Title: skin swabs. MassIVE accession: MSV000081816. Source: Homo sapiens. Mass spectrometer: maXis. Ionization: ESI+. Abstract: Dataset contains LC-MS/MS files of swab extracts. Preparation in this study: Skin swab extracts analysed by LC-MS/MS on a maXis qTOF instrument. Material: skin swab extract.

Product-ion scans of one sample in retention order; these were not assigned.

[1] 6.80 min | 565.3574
'562.3695': 100
'465.2437': 54
'562.8505': 51
'229.2169': 50
'563.3806': 47
'487.3537': 42
'161.1182': 40
'199.0957': 39
'425.2117': 32
'331.1735': 30
'191.1291': 26
'278.0976': 25
'273.2456': 24
'299.0526': 24
'131.1353': 24
'465.0939': 23
'243.2253': 22
'101.0598': 22
'377.1954': 20
'463.2792': 20
'131.1127': 20
'383.2635': 19
'263.2274': 19
'321.2178': 19
'133.0839': 18
'305.3014': 18
'324.0208': 18
'287.2660': 17
'207.1593': 17
'492.4105': 17
'145.1192': 16
'171.1738': 16
'562.4664': 16
'103.0722': 16
'163.0911': 15
'538.3981': 15

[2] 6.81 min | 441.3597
'423.3640': 100
'109.1041': 38
'439.3385': 34
'95.0835': 33
'201.1360': 27
'175.1501': 26
'421.3093': 25
'191.1851': 23
'123.1061': 22
'89.0606': 22
'340.7062': 22
'237.1780': 22
'362.3230': 21
'177.1261': 20
'163.1506': 20
'149.0961': 19
'438.2413': 19
'215.1794': 17
'203.1779': 17
'240.0371': 17
'340.2182': 17
'361.1324': 17
'135.1166': 16
'231.1961': 16
'179.1308': 16
'255.2198': 16
'424.3538': 16
'335.2433': 15
'235.2138': 15
'205.1601': 15
'356.2860': 15
'315.2621': 14
'201.1571': 14
'259.2271': 14
'309.1886': 14
'189.1621': 14

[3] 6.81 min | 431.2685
'329.1891': 100
'329.6851': 56
'429.3251': 47
'133.0877': 46
'265.1660': 37
'228.1179': 34
'393.2159': 33
'429.7653': 33
'337.6702': 31
'387.0120': 31
'388.1313': 31
'87.0808': 30
'320.2200': 30
'175.1015': 27
'428.7690': 27
'290.2271': 26
'121.0658': 26
'371.1913': 25
'402.1561': 24
'89.0602': 24
'257.1864': 24
'259.0582': 23
'359.1873': 23
'271.1558': 22
'229.1215': 20
'384.2470': 19
'420.2253': 19
'221.1410': 18
'374.1721': 17
'341.2204': 17
'419.2223': 17

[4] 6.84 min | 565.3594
'562.3810': 100
'562.8586': 92
'175.0939': 62
'133.0859': 49
'90.0666': 44
'227.1996': 44
'563.3656': 43
'281.1916': 39
'243.2291': 38
'229.2111': 36
'447.0291': 36
'205.1412': 35
'171.1834': 34
'185.1859': 34
'287.3022': 34
'510.0035': 32
'243.1945': 31
'172.1728': 29
'325.2089': 29
'385.0957': 28
'306.2382': 28
'240.2284': 27
'547.6774': 26
'177.1134': 26
'126.1373': 25
'484.9985': 24
'275.1027': 23
'496.3387': 23
'213.0112': 23
'287.2563': 23
'134.0896': 22
'89.0574': 22
'283.1795': 22
'87.0783': 21
'102.0669': 21
'341.9742': 21

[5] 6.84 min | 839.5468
'837.5414': 100
'425.2139': 60
'435.2448': 36
'308.1402': 34
'111.1132': 33
'792.9792': 30
'736.1017': 29
'511.1566': 29
'533.1215': 29
'328.2298': 26
'634.1337': 26
'836.5558': 24
'248.2266': 24
'837.6467': 24
'507.2803': 23
'645.3692': 23
'263.0856': 22
'309.1877': 22
'406.2657': 22
'717.0125': 22
'836.5145': 21
'531.3317': 20
'791.4479': 20
'751.5342': 19
'820.6066': 18
'717.1752': 18
'530.9373': 17
'781.5712': 17
'691.3448': 16
'380.2732': 16
'426.2079': 16
'720.1083': 15
'624.3657': 14
'709.5090': 14
'365.0423': 14
'530.2614': 14

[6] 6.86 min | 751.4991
'749.5182': 100
'748.5638': 51
'347.2023': 46
'749.5801': 32
'204.1673': 27
'101.0932': 26
'309.1428': 25
'663.4675': 25
'569.3069': 23
'317.1556': 23
'659.3632': 23
'290.1735': 22
'89.0636': 21
'229.1398': 21
'456.2175': 21
'399.2292': 20
'659.4689': 20
'475.2567': 19
'145.1207': 18
'248.2106': 18
'427.0990': 18
'564.3349': 17
'582.4258': 17
'748.4877': 17
'571.3085': 16
'409.3171': 16
'287.1667': 16
'309.0017': 16
'708.4275': 16
'556.4246': 15
'376.3130': 15
'689.4821': 15
'747.5467': 15
'433.6623': 15
'359.0120': 14
'306.7747': 14

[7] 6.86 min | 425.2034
'425.2088': 100
'365.1954': 9
'407.3383': 9
'87.0422': 7
'281.1376': 7
'187.1501': 6
'255.1787': 6
'119.0825': 6
'423.3751': 6
'117.0884': 6
'323.2348': 5
'409.3434': 5
'316.2474': 5
'411.2478': 5
'269.1712': 5
'383.2058': 4
'369.2289': 4
'201.1559': 4
'419.0663': 4
'277.1199': 3
'219.1401': 3
'404.2225': 3
'193.1986': 3
'405.3259': 3
'383.6753': 2
'257.0703': 2
'134.9518': 1

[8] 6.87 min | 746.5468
'547.3295': 100
'743.4157': 88
'226.1286': 81
'257.2409': 74
'515.3938': 74
'221.1393': 69
'249.1721': 68
'265.1632': 67
'548.3346': 65
'744.4168': 62
'247.2118': 62
'686.5667': 60
'247.9087': 58
'87.0440': 57
'175.0923': 57
'327.3044': 56
'304.9761': 55
'333.0148': 53
'743.4612': 53
'206.1330': 52
'278.2050': 52
'536.1990': 51
'503.3625': 49
'171.1389': 47
'425.2152': 47
'707.4084': 47
'291.0677': 46
'329.2274': 45
'135.1173': 44
'309.1891': 44
'594.2698': 43
'169.2160': 42
'577.3649': 42
'131.0632': 42
'703.3145': 42
'445.3117': 41

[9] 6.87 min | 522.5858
'298.3452': 100
'270.3180': 39
'519.3513': 36
'133.0876': 29
'215.1963': 29
'129.0939': 28
'205.1473': 25
'286.1831': 25
'400.2646': 24
'177.1124': 24
'205.1213': 24
'219.1516': 24
'243.2357': 24
'363.3077': 23
'237.0708': 22
'186.1995': 22
'268.3004': 21
'487.7881': 20
'191.1274': 20
'481.3747': 20
'520.8703': 20
'345.2907': 19
'503.2627': 19
'385.2660': 19
'185.1898': 18
'317.0417': 18
'482.4060': 18
'148.1071': 18
'161.1204': 18
'263.1908': 18
'520.3495': 17
'300.3494': 16
'478.2978': 16
'390.3549': 16
'409.3122': 16
'417.2434': 15

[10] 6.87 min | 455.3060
'409.3151': 100
'219.1389': 79
'151.0733': 78
'453.2963': 72
'207.1400': 71
'439.3596': 70
'247.1716': 59
'189.1614': 47
'437.3280': 45
'191.1774': 44
'432.8033': 44
'220.1443': 43
'147.1143': 42
'355.2590': 40
'203.1809': 40
'315.1806': 39
'178.1153': 38
'309.2677': 35
'399.3248': 34
'179.1764': 33
'363.3147': 32
'181.1221': 32
'123.1218': 30
'437.2280': 30
'201.1580': 29
'221.1655': 29
'271.2444': 29
'109.0916': 28
'351.1519': 28
'241.1551': 28
'229.2017': 27
'290.1873': 27
'217.1568': 26
'435.2990': 26
'123.0771': 26
'119.0868': 26

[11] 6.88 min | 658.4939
'459.2777': 100
'133.0860': 77
'177.1098': 38
'656.4796': 14
'134.0924': 12
'656.4072': 11
'89.0599': 11
'399.9693': 10
'415.2602': 9
'641.4850': 9
'655.4466': 8
'175.1032': 8
'483.3055': 8
'650.4159': 8
'474.2520': 8
'233.1069': 8
'113.1178': 8
'265.1473': 8
'143.1088': 7
'576.2947': 7
'353.2141': 7
'131.0703': 7
'103.0748': 7
'317.2062': 7
'459.1814': 7
'603.1755': 7
'371.2380': 7
'553.0819': 7
'595.0386': 6
'309.1957': 6
'609.3418': 6
'239.1453': 6
'573.3968': 5
'189.1398': 5
'460.2769': 5
'376.2320': 5

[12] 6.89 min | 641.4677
'459.2790': 100
'133.0880': 38
'460.2852': 25
'89.0581': 10
'461.2883': 8
'639.4333': 8
'177.1118': 7
'296.3004': 5
'221.1456': 5
'228.1286': 5
'192.0167': 5
'265.1632': 4
'537.3044': 4
'185.1932': 4
'605.3561': 4
'195.1156': 4
'543.3315': 4
'175.1026': 4
'427.3069': 4
'239.1503': 4
'283.2600': 3
'317.1374': 3
'397.2680': 3
'597.4714': 3
'330.7419': 3
'399.3426': 3
'271.2577': 3
'219.1609': 3
'353.1950': 3
'479.8348': 3
'563.2783': 3
'596.4278': 3
'224.2476': 3
'404.2258': 3
'367.1891': 3
'227.1994': 3
